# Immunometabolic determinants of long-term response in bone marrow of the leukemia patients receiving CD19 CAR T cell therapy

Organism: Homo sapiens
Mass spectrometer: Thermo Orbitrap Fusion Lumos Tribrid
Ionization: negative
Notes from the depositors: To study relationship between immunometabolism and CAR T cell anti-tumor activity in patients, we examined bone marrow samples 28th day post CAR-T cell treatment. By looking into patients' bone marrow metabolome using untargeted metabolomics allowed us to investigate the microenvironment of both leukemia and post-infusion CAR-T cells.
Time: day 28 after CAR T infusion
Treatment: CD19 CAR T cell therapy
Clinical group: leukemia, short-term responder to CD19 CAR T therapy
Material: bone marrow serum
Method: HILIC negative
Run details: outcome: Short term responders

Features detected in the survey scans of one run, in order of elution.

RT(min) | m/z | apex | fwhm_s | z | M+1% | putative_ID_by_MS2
0.05 | 283.2642 | 2.2e7 | 5 | 1 | 20 |
0.05 | 255.2330 | 1.8e7 | 4 | 1 | 17 |
0.06 | 119.0169 | 1.5e6 | 49 | 1 | 5 |
0.08 | 141.0169 | 2.7e6 | 49 | - | - |
0.09 | 112.9858 | 1.0e7 | 3 | - | - |
0.19 | 112.9858 | 1.0e7 | 2 | - | - |
0.60 | 112.9857 | 1.2e7 | 32 | - | - |
0.71 | 112.9857 | 1.2e7 | 4 | - | - |
0.72 | 298.9429 | 3.2e7 | 4 | 1 | 4 |
0.72 | 116.9285 | 8.9e6 | 47 | - | - |
0.74 | 244.9081 | 7.1e6 | 3 | 1 | 8 |
0.74 | 248.9022 | 2.2e6 | 3 | 1 | 9 |
0.75 | 495.3152 | 1.6e6 | 2 | 1 | 29 |
0.76 | 203.0019 | 1.5e7 | 5 | 1 | 8 | C7H7O5S-
0.76 | 220.9413 | 3.3e6 | 3 | 1 | 7 | C7H3Cl2O4-
0.76 | 266.8885 | 2.9e6 | 3 | 1 | 8 |
0.76 | 310.8383 | 2.9e6 | 3 | 1 | 8 |
0.76 | 264.8907 | 2.4e6 | 3 | 1 | 8 |
0.76 | 273.0074 | 1.7e6 | 5 | 1 | 11 | C10H9O7S-
0.76 | 308.8404 | 1.6e6 | 3 | 1 | 7 |
0.77 | 269.0124 | 6.6e6 | 3 | 1 | 11 | C11H9O6S-
0.77 | 229.0175 | 1.7e6 | 3 | - | - |
0.78 | 217.0175 | 3.0e7 | 3 | 1 | 9 | C8H9O5S-
0.78 | 215.0019 | 4.7e6 | 3 | 1 | 8 | C8H7O5S-
0.78 | 218.9968 | 4.4e6 | 3 | 1 | 8 |
0.78 | 275.0230 | 2.9e6 | 3 | 1 | 11 | C10H11O7S-
0.78 | 245.0125 | 2.4e6 | 7 | 1 | 9 | C9H9O6S-
0.78 | 257.0125 | 2.3e6 | 4 | 1 | 10 | C10H9O6S-
0.79 | 432.0142 | 4.1e7 | 2 | 1 | 17 |
0.79 | 242.9968 | 7.2e6 | 2 | 1 | 9 | C9H7O6S-
0.79 | 352.0573 | 6.4e6 | 2 | 1 | 16 |
0.79 | 435.9578 | 2.6e6 | 2 | - | - |
0.79 | 307.0282 | 1.9e6 | 2 | 1 | 11 | C14H11O6S-
0.79 | 229.0539 | 1.7e6 | 2 | 1 | 9 |
0.79 | 368.9766 | 1.5e6 | 2 | - | - |
0.80 | 204.9811 | 1.7e7 | 5 | 1 | 6 |
0.80 | 112.9856 | 1.1e7 | 9 | - | - |
0.81 | 188.9862 | 1.8e8 | 3 | 1 | 6 | C6H5O5S-
0.81 | 464.0041 | 1.1e7 | 2 | 1 | 17 |
0.81 | 109.0295 | 9.0e6 | 3 | 1 | 6 | C6H5O2-
0.81 | 384.0473 | 2.6e6 | 2 | 1 | 17 |
0.81 | 264.0005 | 2.0e6 | 2 | 1 | 9 |
0.82 | 199.0070 | 1.6e7 | 3 | 1 | 8 | C8H7O4S-
0.82 | 213.0227 | 1.2e7 | 2 | 1 | 9 | C9H9O4S-
0.82 | 421.2271 | 3.0e6 | 2 | 1 | 21 |
0.83 | 321.2106 | 5.9e6 | 2 | 1 | 15 |
0.83 | 240.9813 | 5.9e6 | 3 | 1 | 8 |
0.83 | 232.9947 | 4.4e6 | 2 | - | - | C8H9O4S2-
0.83 | 230.9969 | 2.8e6 | 6 | 1 | 8 |
0.83 | 283.0282 | 2.0e6 | 3 | 1 | 12 |
0.83 | 201.0227 | 1.9e6 | 2 | - | - |
0.83 | 367.2280 | 1.7e6 | 2 | 1 | 21 |
0.84 | 293.1787 | 2.7e7 | 2 | 1 | 15 |
0.84 | 473.2830 | 1.2e7 | 2 | 1 | 27 | C28H42O4P-
0.84 | 243.0333 | 6.8e6 | 4 | 1 | 11 | C10H11O5S-
0.84 | 352.0862 | 2.8e6 | 2 | 1 | 20 |
0.85 | 187.0072 | 3.2e7 | 2 | 1 | 7 | C7H7O4S-
0.85 | 507.3512 | 1.2e7 | 2 | 1 | 33 |
0.86 | 172.9913 | 3.0e8 | 2 | 1 | 6 |
0.86 | 265.1479 | 3.3e7 | 2 | 1 | 12 |
0.86 | 505.3361 | 2.3e7 | 2 | 1 | 34 |
0.86 | 93.0346 | 1.3e7 | 2 | 1 | 6 | C6H5O-
0.86 | 465.3048 | 1.0e7 | 2 | 1 | 29 |
0.86 | 79.9573 | 3.3e6 | 3 | - | - |
0.86 | 368.9722 | 2.1e6 | 3 | - | - |
0.86 | 179.8826 | 1.8e6 | 3 | - | - |
0.87 | 153.0193 | 1.4e7 | 2 | 1 | 7 | C7H5O4-
0.88 | 479.2841 | 4.8e6 | 2 | 1 | 26 |
0.88 | 233.0126 | 1.9e6 | 3 | 1 | 9 |
0.89 | 203.0020 | 2.1e7 | 10 | 1 | 7 | C7H7O5S-
0.89 | 203.9971 | 1.6e6 | 3 | - | - |
0.90 | 245.0488 | 1.0e8 | 2 | 1 | 11 | C10H13O5S-
0.90 | 204.9464 | 4.3e6 | 2 | - | - |
0.90 | 206.9434 | 2.8e6 | 2 | - | - |
0.90 | 503.1270 | 1.6e6 | 3 | 1 | 43 |
0.91 | 448.0093 | 1.7e8 | 2 | 1 | 17 |
0.91 | 367.2642 | 3.1e7 | 2 | 1 | 25 |
0.91 | 368.0522 | 1.7e7 | 2 | 1 | 15 |
0.91 | 350.0417 | 1.7e7 | 2 | 1 | 16 |
0.91 | 229.9967 | 9.7e6 | 2 | - | - |
0.91 | 429.1082 | 8.4e6 | 3 | 1 | 33 |
0.91 | 281.0701 | 3.1e6 | 3 | - | - |
0.91 | 469.9914 | 2.5e6 | 3 | 1 | 20 |
0.91 | 279.1270 | 1.9e6 | 2 | - | - |
0.91 | 515.1270 | 1.5e6 | 3 | 1 | 39 |
0.92 | 165.0409 | 6.7e7 | 2 | 1 | 4 |
0.92 | 149.0096 | 1.4e7 | 3 | 1 | 3 |
0.92 | 112.9860 | 9.3e6 | 2 | - | - |
0.92 | 166.0404 | 6.9e6 | 2 | 1 | 7 |
0.92 | 150.0091 | 1.5e6 | 2 | - | - |
0.92 | 313.0786 | 5.2e7 | 3 | 1 | 22 |
0.92 | 91.0220 | 1.7e7 | 2 | 1 | 2 |
0.92 | 339.2000 | 1.7e7 | 3 | 1 | 21 |
0.92 | 297.0472 | 1.6e7 | 3 | 1 | 18 |
0.92 | 93.0013 | 4.7e6 | 3 | - | - |
0.92 | 74.9907 | 3.7e6 | 3 | - | - |
0.92 | 441.1083 | 1.8e6 | 3 | 1 | 32 |
0.92 | 233.1547 | 1.7e6 | 2 | - | - |
0.93 | 325.1844 | 3.8e7 | 2 | 1 | 19 |
0.93 | 355.0891 | 1.5e7 | 3 | 1 | 24 |
